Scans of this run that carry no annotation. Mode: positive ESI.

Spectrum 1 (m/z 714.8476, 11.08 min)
117.096 1000
447.295 827
175.138 789
482.319 753
563.378 727
679.462 715
389.253 702
477.306 690
424.276 687
505.336 683

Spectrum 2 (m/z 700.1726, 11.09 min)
447.294 1000
117.096 938
505.336 880
679.460 790
621.419 783
431.284 761
389.256 756
563.378 747
433.282 692
460.303 686

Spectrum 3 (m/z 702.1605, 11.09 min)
447.296 1000
117.096 913
431.281 743
175.137 739
679.463 730
409.268 675
433.280 675
489.328 666
621.420 665
467.312 629

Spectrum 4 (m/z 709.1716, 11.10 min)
117.096 1000
175.138 952
505.336 774
707.470 751
419.265 694
447.295 644
477.305 638
621.421 638
389.254 636
157.127 616

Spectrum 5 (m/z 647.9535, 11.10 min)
175.138 1000
117.097 936
115.081 920
645.180 893
417.269 840
533.352 813
133.091 784
645.436 717
233.182 677
405.251 645

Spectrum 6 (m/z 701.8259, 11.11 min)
117.096 1000
447.296 974
431.283 808
389.254 795
679.459 790
460.302 788
665.449 780
438.289 758
491.320 758
409.272 756

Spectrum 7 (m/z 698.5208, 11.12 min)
117.096 1000
489.323 958
460.302 913
447.294 911
679.465 806
438.291 791
433.279 744
389.252 721
175.137 711
402.264 649

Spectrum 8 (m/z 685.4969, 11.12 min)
682.463 1000
682.134 402
621.416 358
505.338 344
679.460 328
682.800 323
447.295 307
563.376 299
467.314 295
409.272 276

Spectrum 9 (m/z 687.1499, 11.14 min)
679.460 1000
447.296 937
505.337 872
117.097 865
621.419 801
496.332 776
409.267 768
389.252 741
438.288 734
467.310 675

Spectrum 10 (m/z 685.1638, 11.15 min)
682.460 1000
679.460 845
438.289 776
505.335 773
447.294 770
467.308 696
409.269 666
563.380 642
380.251 636
682.132 596

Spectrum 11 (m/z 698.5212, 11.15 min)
117.096 1000
460.301 807
447.294 749
489.322 743
389.253 739
505.337 713
438.291 697
431.280 692
175.138 681
696.711 640

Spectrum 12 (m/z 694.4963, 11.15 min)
117.096 1000
447.293 626
175.137 602
505.334 580
433.279 578
233.179 513
563.374 504
489.322 472
389.253 463
549.361 455

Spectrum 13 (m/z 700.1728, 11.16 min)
433.278 1000
117.096 937
621.417 929
447.295 915
679.459 820
563.378 816
665.444 813
431.280 810
491.321 769
389.252 768

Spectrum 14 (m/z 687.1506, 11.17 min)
447.295 1000
621.418 921
679.462 892
467.311 814
409.269 803
438.291 795
505.336 778
563.376 748
389.253 686
496.332 660

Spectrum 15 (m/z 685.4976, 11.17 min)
505.336 1000
679.461 975
447.294 943
389.254 919
621.418 890
563.376 867
438.290 832
467.311 830
409.269 806
117.096 667

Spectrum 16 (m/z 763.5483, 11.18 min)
117.096 1000
175.138 756
497.324 631
760.177 628
99.087 599
526.343 560
505.335 559
468.302 553
447.289 528
679.459 524

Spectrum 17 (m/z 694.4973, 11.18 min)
117.096 1000
447.295 876
175.138 768
505.336 714
433.278 644
389.250 587
549.363 559
607.402 554
563.377 529
491.319 528

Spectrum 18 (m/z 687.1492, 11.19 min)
687.141 1000
447.297 91
438.292 78
409.271 75
467.313 71
621.420 71
679.463 70
505.337 66
389.254 65
380.250 57

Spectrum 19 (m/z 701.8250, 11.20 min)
701.816 1000
117.096 39
460.304 38
621.421 37
433.282 36
447.297 36
467.312 35
505.337 35
665.446 35
389.254 33

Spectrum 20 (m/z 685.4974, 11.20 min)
447.296 1000
679.461 962
505.337 817
563.378 731
467.312 729
621.421 716
409.271 671
389.253 660
496.333 658
438.291 619

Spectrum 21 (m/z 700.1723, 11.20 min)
447.295 1000
117.097 919
431.283 901
505.336 861
402.263 834
433.279 816
621.420 811
679.462 800
389.255 785
563.380 774

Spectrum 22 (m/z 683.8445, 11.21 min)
447.297 1000
438.291 947
679.463 896
389.254 876
467.312 836
621.423 817
505.338 815
563.378 772
409.270 743
496.333 657

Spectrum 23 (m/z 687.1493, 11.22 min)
687.142 1000
447.296 88
679.463 78
438.294 74
467.314 69
409.271 68
621.422 66
505.337 66
389.254 65
496.334 58

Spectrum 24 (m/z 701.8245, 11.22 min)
701.817 1000
447.298 44
460.306 44
431.285 41
505.339 40
438.293 40
433.282 38
409.271 38
679.465 37
402.264 37

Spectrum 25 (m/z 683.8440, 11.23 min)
447.296 1000
679.463 990
621.421 875
467.313 810
505.338 805
409.271 794
438.292 774
389.255 752
563.379 735
496.334 678

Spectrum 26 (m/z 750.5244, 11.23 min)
750.516 1000
446.290 53
117.096 50
475.312 46
409.271 44
447.295 43
679.461 41
737.502 40
438.293 39
389.255 38

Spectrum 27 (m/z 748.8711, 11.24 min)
117.097 1000
175.138 895
737.503 838
505.337 805
679.466 731
447.295 715
446.293 714
621.420 626
438.290 620
475.309 574

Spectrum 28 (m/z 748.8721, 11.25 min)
117.097 1000
505.338 647
447.294 610
475.308 594
737.506 591
695.458 561
175.137 549
446.287 548
417.269 536
621.419 524

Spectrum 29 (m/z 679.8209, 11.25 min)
447.295 1000
505.337 999
117.096 826
389.255 752
621.419 748
409.270 733
563.377 657
467.313 654
438.291 635
175.138 621

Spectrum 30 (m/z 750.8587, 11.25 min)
750.849 1000
447.294 67
475.308 65
446.291 64
737.507 58
417.267 52
563.381 52
505.336 51
438.291 49
117.096 47

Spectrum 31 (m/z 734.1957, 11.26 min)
687.142 1000
117.097 703
686.804 681
447.295 664
687.474 641
621.421 602
453.295 590
438.290 568
424.278 564
175.137 552

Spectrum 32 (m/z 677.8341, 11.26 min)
674.701 1000
674.950 883
438.293 843
447.296 742
117.097 733
389.253 733
409.270 711
505.340 696
467.313 687
675.204 615

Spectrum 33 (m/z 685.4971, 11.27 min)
447.297 1000
679.462 985
621.420 875
505.338 841
438.291 792
563.377 767
409.270 750
389.254 717
467.313 675
117.097 664

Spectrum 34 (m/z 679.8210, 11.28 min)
447.296 1000
505.339 751
117.096 740
467.312 618
621.420 615
563.378 614
409.271 596
389.255 593
438.290 562
175.138 499

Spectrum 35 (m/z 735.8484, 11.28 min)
735.839 1000
679.462 52
453.296 50
395.255 46
687.142 44
117.096 42
482.319 42
511.337 41
438.294 41
447.297 40

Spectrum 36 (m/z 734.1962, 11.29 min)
175.138 1000
117.097 965
687.140 948
563.377 927
482.319 894
679.464 830
438.290 829
419.267 805
709.471 772
621.420 771

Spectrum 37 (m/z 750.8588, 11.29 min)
750.848 1000
447.295 59
533.350 57
438.291 55
475.310 55
446.288 55
504.329 55
117.097 54
417.268 48
409.271 47

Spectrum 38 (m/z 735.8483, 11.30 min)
735.839 1000
453.296 58
482.318 51
679.463 50
447.296 44
505.338 42
409.272 41
467.313 41
424.277 40
117.097 40

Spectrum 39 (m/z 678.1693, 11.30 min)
674.701 1000
674.953 851
675.203 669
117.097 587
467.314 547
447.297 543
438.292 474
389.255 439
409.271 434
380.251 410

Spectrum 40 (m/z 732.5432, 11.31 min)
447.295 1000
395.256 843
424.276 826
453.295 814
679.461 799
467.312 797
175.139 784
117.097 774
409.269 772
482.318 755

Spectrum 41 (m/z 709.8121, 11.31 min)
687.139 1000
686.807 894
687.475 658
687.807 386
706.487 249
706.151 197
706.821 193
707.153 121
707.474 113
688.144 110

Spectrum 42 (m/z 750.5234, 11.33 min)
750.513 1000
475.310 51
504.330 48
505.338 48
447.295 47
621.422 46
117.097 45
737.502 44
417.267 44
446.289 43

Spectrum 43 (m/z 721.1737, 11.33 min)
117.097 1000
438.289 988
505.334 914
447.297 908
467.311 886
621.422 876
679.459 843
409.271 828
489.325 778
491.322 765

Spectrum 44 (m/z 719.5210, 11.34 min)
505.337 1000
117.097 955
679.463 879
186.130 818
621.421 797
447.297 788
175.138 784
438.289 775
409.271 735
491.322 732

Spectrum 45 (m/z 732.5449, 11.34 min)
424.277 1000
438.291 965
447.295 942
482.318 909
679.462 894
453.297 885
467.314 846
117.097 836
505.337 793
621.420 793

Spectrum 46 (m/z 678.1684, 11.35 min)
674.702 1000
674.952 970
675.202 732
467.311 363
447.296 356
438.289 336
389.255 318
117.096 310
409.270 306
675.454 303

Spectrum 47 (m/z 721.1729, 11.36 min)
721.163 1000
409.271 60
117.096 60
438.291 59
431.281 53
467.310 48
447.295 46
402.260 46
505.337 45
679.465 42

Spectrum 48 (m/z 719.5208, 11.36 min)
467.314 1000
175.138 974
460.303 931
438.293 907
447.295 875
679.460 872
117.096 863
547.369 828
402.264 806
505.340 792

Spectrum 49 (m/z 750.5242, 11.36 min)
750.516 1000
737.504 56
438.293 49
475.312 49
417.266 46
679.463 45
467.309 43
504.329 42
446.289 42
533.348 39

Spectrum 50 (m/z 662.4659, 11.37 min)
117.096 1000
660.190 854
519.332 802
133.092 785
410.257 775
570.370 760
591.391 677
512.329 658
482.317 611
177.117 584

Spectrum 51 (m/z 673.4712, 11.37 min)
175.138 1000
117.097 765
505.337 694
621.408 681
669.933 572
99.087 521
563.384 513
670.450 506
447.299 504
115.080 468

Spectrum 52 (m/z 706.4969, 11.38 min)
686.806 1000
687.139 846
687.473 488
505.336 396
447.295 395
679.459 372
409.270 337
467.312 336
621.419 333
389.255 331

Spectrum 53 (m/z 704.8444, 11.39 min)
701.814 1000
702.150 539
701.481 514
686.806 501
687.138 393
438.291 341
702.481 340
703.226 331
621.418 309
679.458 304

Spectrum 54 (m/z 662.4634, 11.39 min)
117.098 1000
424.273 827
461.292 800
417.272 739
504.329 690
526.342 681
660.193 666
446.286 649
563.366 649
584.382 646

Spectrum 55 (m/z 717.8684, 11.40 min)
447.295 1000
117.097 993
431.283 982
679.461 973
460.303 961
621.422 932
402.261 930
489.323 916
438.293 884
409.268 860

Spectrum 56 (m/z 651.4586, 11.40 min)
648.436 1000
117.098 752
417.262 704
648.935 689
439.281 671
649.433 669
497.330 654
475.309 646
504.328 619
519.333 571

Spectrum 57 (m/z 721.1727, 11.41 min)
431.283 1000
438.290 988
489.322 986
117.097 974
433.280 971
679.460 916
460.303 915
447.295 907
402.261 808
467.312 792

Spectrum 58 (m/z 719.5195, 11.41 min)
438.291 1000
431.282 840
467.311 794
433.279 777
117.096 772
489.325 730
175.137 715
447.293 713
665.445 707
389.255 663

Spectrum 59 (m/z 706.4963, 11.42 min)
706.486 1000
467.310 84
438.291 74
447.294 72
505.336 72
679.460 68
496.332 66
389.253 66
563.376 64
525.354 63

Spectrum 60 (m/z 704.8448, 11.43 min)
447.295 1000
467.311 815
438.290 807
409.270 788
505.336 781
496.335 760
621.418 711
679.462 707
563.378 699
117.096 653

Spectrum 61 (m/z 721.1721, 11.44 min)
721.162 1000
460.305 46
489.323 40
438.290 38
431.283 37
467.311 37
402.261 36
679.461 36
447.295 36
380.250 36

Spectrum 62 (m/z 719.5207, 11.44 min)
447.295 1000
117.097 941
467.312 776
431.282 770
505.338 764
489.327 758
460.302 731
547.367 690
402.263 689
433.281 688

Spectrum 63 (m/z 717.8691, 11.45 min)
117.096 1000
489.323 957
433.281 949
431.283 921
447.295 905
679.461 902
438.290 897
460.303 876
409.269 832
505.334 821

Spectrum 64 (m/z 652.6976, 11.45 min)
439.280 1000
555.364 957
649.434 942
569.380 905
475.309 890
533.353 874
482.317 871
117.097 868
417.263 840
540.353 829

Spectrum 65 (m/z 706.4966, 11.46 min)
706.487 1000
438.291 78
467.312 76
496.333 68
447.296 66
679.463 65
621.420 59
409.270 58
563.377 56
389.254 56

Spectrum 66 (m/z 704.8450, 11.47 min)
447.296 1000
679.461 834
621.421 831
505.337 784
438.292 769
496.334 762
409.269 742
467.312 738
389.254 660
563.377 641

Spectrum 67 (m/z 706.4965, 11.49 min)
706.488 1000
467.311 70
438.291 70
447.295 67
409.272 63
679.461 63
621.420 55
496.334 53
505.336 49
389.254 49

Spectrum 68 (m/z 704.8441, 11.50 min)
447.294 1000
467.312 934
679.463 926
409.271 881
438.291 845
505.336 838
621.419 817
563.378 809
496.332 751
389.254 721

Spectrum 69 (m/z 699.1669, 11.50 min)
447.297 1000
505.337 871
117.096 838
175.138 768
621.422 753
563.379 752
389.254 739
679.462 737
409.271 691
467.313 690

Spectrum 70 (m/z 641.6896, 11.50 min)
641.681 1000
115.082 36
497.335 33
569.377 31
438.293 31
598.399 31
133.092 30
496.329 29
410.257 29
446.285 29

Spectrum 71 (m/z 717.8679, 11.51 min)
431.282 1000
460.303 832
447.296 815
489.325 806
679.461 790
402.262 761
438.292 730
467.314 671
518.344 671
607.404 651

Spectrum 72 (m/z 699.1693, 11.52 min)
505.336 1000
447.294 981
679.464 808
563.379 806
117.096 763
621.420 750
438.290 744
175.137 726
409.270 707
467.311 689

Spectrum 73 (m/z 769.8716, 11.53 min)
721.162 1000
679.459 950
175.137 907
475.307 868
504.330 857
99.085 854
533.350 804
405.249 790
467.314 768
389.250 761

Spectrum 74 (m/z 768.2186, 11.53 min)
117.097 1000
504.330 845
563.376 803
447.292 775
175.138 764
737.506 688
505.339 671
533.353 670
621.416 670
475.312 656

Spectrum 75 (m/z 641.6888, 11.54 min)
641.681 1000
489.328 41
467.312 40
117.095 39
547.367 37
496.836 37
496.332 35
540.361 34
482.318 33
402.261 32

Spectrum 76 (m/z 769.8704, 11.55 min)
769.862 1000
504.331 43
446.289 38
117.096 38
737.504 36
388.248 34
447.293 33
562.373 32
409.269 30
505.335 29

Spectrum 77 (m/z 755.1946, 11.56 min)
755.186 1000
706.486 73
706.825 68
706.156 57
482.316 47
737.506 43
424.276 42
679.464 41
453.296 40
505.336 37

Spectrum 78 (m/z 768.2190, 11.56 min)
175.136 1000
117.097 926
475.310 916
446.290 809
621.422 731
737.504 731
417.267 650
533.347 646
753.495 637
467.311 635

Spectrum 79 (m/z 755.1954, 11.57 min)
755.187 1000
706.155 70
482.320 62
706.487 55
438.294 49
511.338 47
706.822 47
737.505 47
453.298 46
467.313 46

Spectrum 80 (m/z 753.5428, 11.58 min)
706.490 1000
175.137 609
706.152 562
511.339 480
737.507 471
447.296 464
424.278 443
706.824 437
621.421 404
453.297 404

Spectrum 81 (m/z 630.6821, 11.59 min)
630.675 1000
438.290 58
117.097 52
460.304 38
461.297 37
467.302 35
425.273 33
605.412 32
482.319 31
255.160 31

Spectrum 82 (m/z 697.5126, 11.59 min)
438.293 1000
447.298 705
117.097 688
496.333 672
409.274 668
467.312 666
380.250 661
389.254 626
175.139 515
505.336 499

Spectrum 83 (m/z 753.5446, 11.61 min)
706.156 1000
706.485 914
175.138 714
117.097 625
453.298 593
419.263 555
424.277 552
438.288 539
157.127 533
737.502 533

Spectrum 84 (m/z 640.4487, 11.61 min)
525.356 1000
467.314 854
496.338 854
409.260 780
117.096 760
476.297 754
525.847 715
438.288 696
581.348 696
534.342 683

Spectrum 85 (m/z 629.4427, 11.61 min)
402.261 1000
554.377 922
496.835 915
409.268 889
431.285 848
467.311 844
447.295 822
525.860 788
496.338 732
497.328 732

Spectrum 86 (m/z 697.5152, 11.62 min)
438.290 1000
117.097 952
409.272 817
467.312 814
447.298 669
389.254 667
380.250 650
505.337 610
525.358 584
563.382 549

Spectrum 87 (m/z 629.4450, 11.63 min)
460.305 1000
117.097 996
525.354 949
133.092 831
496.326 819
409.272 815
175.139 771
447.293 732
409.775 721
518.339 716

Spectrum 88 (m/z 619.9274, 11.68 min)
619.919 1000
438.288 109
117.095 96
467.315 93
447.294 89
175.138 87
496.832 80
409.272 77
563.380 72
402.264 68

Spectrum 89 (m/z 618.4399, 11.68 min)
447.295 1000
525.852 978
117.097 946
389.251 905
467.306 846
554.378 830
175.138 818
583.395 800
409.271 739
511.341 732

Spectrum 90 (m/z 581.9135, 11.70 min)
496.339 1000
563.384 804
388.246 699
417.271 608
176.073 549
562.371 523
395.251 516
388.756 503

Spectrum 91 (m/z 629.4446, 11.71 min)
467.312 1000
525.349 799
460.303 766
554.376 751
496.335 736
117.096 641
454.280 606
447.298 595
512.329 593
438.291 567

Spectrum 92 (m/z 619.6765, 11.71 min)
467.312 1000
525.356 861
489.328 801
409.272 764
438.286 736
496.326 709
583.901 593
175.137 578
389.251 568
446.283 542

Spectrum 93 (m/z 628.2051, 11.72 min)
496.335 1000
525.352 987
467.313 945
454.287 914
541.346 857
438.293 785
595.370 772
505.337 769
554.372 767
117.096 754

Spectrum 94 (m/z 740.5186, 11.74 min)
740.509 1000
117.096 58
467.313 55
547.365 46
460.304 46
447.292 46
737.499 46
489.323 45
186.129 44
496.333 43

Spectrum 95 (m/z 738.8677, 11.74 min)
117.096 1000
175.138 905
736.992 730
431.279 673
373.243 656
679.465 622
489.323 613
736.745 588
496.337 571
491.323 560

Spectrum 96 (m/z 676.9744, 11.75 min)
497.329 1000
555.364 913
381.239 858
562.368 777
117.097 755
133.092 755
447.293 755
599.384 755
563.364 742
475.311 719

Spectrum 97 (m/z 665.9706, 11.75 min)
663.691 1000
663.440 900
663.949 898
226.955 671
417.263 651
133.091 637
117.096 628
475.312 617
519.335 615
460.298 549

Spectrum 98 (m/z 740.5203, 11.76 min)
740.510 1000
431.283 60
489.324 50
447.296 44
117.097 44
737.504 43
438.289 43
679.459 41
467.310 41
460.303 40

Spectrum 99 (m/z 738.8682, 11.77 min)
518.345 1000
467.311 943
736.739 918
175.137 897
438.292 884
447.298 874
431.280 868
736.489 856
489.327 841
433.280 813

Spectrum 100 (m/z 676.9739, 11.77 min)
117.095 1000
157.127 696
99.087 524
468.295 509
410.259 493
177.117 476
475.304 457
675.445 455
505.328 440
526.344 440

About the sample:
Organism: Mus musculus
Mass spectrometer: impact
Sample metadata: infection phase: post; health: Chagas disease (infected); latitude and longitude as deposited: 32.84 N, 117.26 W; treatment: Trypanosoma cruzi infection (CL+Luc); extract: 50% methanol; material: feces; method: LC-MS C18 positive ESI, maXis Impact; time: day 35 post-infection
